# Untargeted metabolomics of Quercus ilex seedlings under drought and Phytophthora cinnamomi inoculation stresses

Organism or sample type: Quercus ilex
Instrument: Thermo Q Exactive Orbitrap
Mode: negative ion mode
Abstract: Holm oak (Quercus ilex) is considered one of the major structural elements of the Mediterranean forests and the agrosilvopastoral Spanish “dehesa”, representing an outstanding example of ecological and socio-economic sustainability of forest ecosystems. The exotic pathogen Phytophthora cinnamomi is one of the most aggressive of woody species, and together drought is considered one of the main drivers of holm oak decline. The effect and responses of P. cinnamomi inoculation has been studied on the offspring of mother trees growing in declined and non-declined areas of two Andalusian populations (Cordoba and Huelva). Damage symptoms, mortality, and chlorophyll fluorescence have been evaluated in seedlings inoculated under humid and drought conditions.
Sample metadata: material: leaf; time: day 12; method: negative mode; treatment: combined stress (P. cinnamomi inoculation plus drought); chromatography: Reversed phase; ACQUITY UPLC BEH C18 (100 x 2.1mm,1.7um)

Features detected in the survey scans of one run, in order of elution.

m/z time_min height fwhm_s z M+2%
186.041 0.94 5.4e5 6 - -
343.067 0.95 4.1e6 5 1 -
196.023 0.95 1.6e6 7 - -
251.077 0.95 1.0e6 7 - -
325.114 0.95 8.8e5 9 1 -
441.045 0.95 8.6e5 6 1 -
479.047 0.95 7.4e5 10 1 -
549.050 0.95 6.2e5 13 - -
226.012 0.97 3.6e6 6 - -
168.067 0.97 2.8e6 4 1 -
160.061 0.97 2.2e6 11 1 -
247.994 0.97 1.1e6 6 - -
227.961 0.97 8.2e5 4 - -
204.088 0.97 8.2e5 5 - -
171.030 0.97 6.7e5 7 - -
290.088 0.98 1.2e6 8 1 -
236.978 0.99 2.2e6 10 - -
233.067 0.99 4.6e5 15 - -
331.067 1.01 3.0e6 6 - -
305.066 1.01 1.4e6 10 - -
217.035 1.01 1.1e6 9 - -
315.036 1.01 8.9e5 6 1 -
429.044 1.01 5.3e5 6 - -
209.049 1.01 5.0e5 10 - -
173.082 1.02 1.7e6 8 1 -
188.056 1.02 7.8e5 14 - -
337.093 1.02 5.1e5 6 - -
185.006 1.03 1.2e6 9 - -
243.062 1.05 2.9e6 6 1 -
289.068 1.05 1.9e6 6 1 -
214.996 1.05 1.7e6 10 - -
341.039 1.05 1.2e6 6 - -
216.944 1.05 8.1e5 9 - -
261.942 1.05 7.4e5 9 - -
180.067 1.06 3.1e6 6 - -
361.078 1.06 1.8e6 7 1 -
248.054 1.06 7.4e5 7 - -
330.119 1.06 6.4e5 4 - -
300.025 1.06 5.0e5 7 - -
267.908 1.06 4.9e5 9 - -
205.035 1.07 1.8e6 11 1 -
73.029 1.07 1.1e6 9 - -
257.028 1.07 7.9e5 8 - -
381.067 1.07 7.6e5 7 - -
633.188 1.07 7.4e5 3 - -
616.052 1.09 3.9e6 6 2 -
175.025 1.09 1.8e6 11 - -
457.052 1.09 1.1e6 6 2 -
915.111 1.09 5.1e5 7 1 -
371.110 1.09 4.7e5 4 - -
593.130 1.09 4.5e5 6 1 -
319.067 1.10 1.1e6 7 1 -
665.041 1.10 4.7e5 7 2 -
142.051 1.13 1.9e6 11 1 -
165.056 1.13 9.4e5 6 - -
170.046 1.13 4.8e5 11 - -
167.035 1.14 1.0e6 10 - -
237.007 1.16 1.2e6 13 - -
631.058 1.16 6.8e5 7 2 -
78.959 1.17 3.8e6 17 - -
581.038 1.17 1.8e6 7 2 -
543.040 1.17 1.1e6 6 2 -
592.029 1.17 6.3e5 7 2 -
604.511 1.17 5.3e5 5 2 -
633.073 1.18 1.9e6 7 1 -
166.998 1.18 1.2e6 9 - -
185.009 1.18 6.9e5 11 - -
531.041 1.18 5.4e5 8 2 -
830.097 1.22 6.1e5 7 2 -
609.125 1.24 7.8e5 7 1 -
563.161 1.25 2.2e6 3 1 -
125.024 1.27 3.0e6 28 - -
266.991 1.27 2.2e6 9 - -
694.063 1.28 3.4e6 4 2 -
743.051 1.28 6.8e5 4 2 -
339.035 1.28 5.2e5 7 - -
561.022 1.29 3.0e6 5 2 -
549.023 1.29 2.8e6 5 2 -
599.020 1.29 1.7e6 5 2 -
622.492 1.29 1.3e6 5 2 -
170.993 1.29 1.1e6 7 - -
610.011 1.29 1.1e6 6 2 -
528.036 1.29 8.3e5 3 2 -
558.028 1.29 7.8e5 6 2 -
737.236 1.29 6.6e5 4 - -
154.999 1.29 6.1e5 9 - -
567.034 1.29 5.6e5 7 2 -
576.487 1.29 4.9e5 6 2 -
557.020 1.29 4.9e5 6 2 -
205.035 1.31 3.0e6 11 1 -
362.109 1.31 7.2e5 6 - -
881.193 1.31 4.9e5 5 1 -
645.188 1.32 3.2e6 5 1 -
329.088 1.32 2.6e6 5 1 -
359.062 1.32 9.4e5 12 1 -
743.165 1.32 4.5e5 5 - -
298.033 1.33 1.1e6 4 - -
407.044 1.33 9.9e5 4 2 -
231.027 1.33 8.9e5 7 - -
815.095 1.33 7.8e5 4 1 -
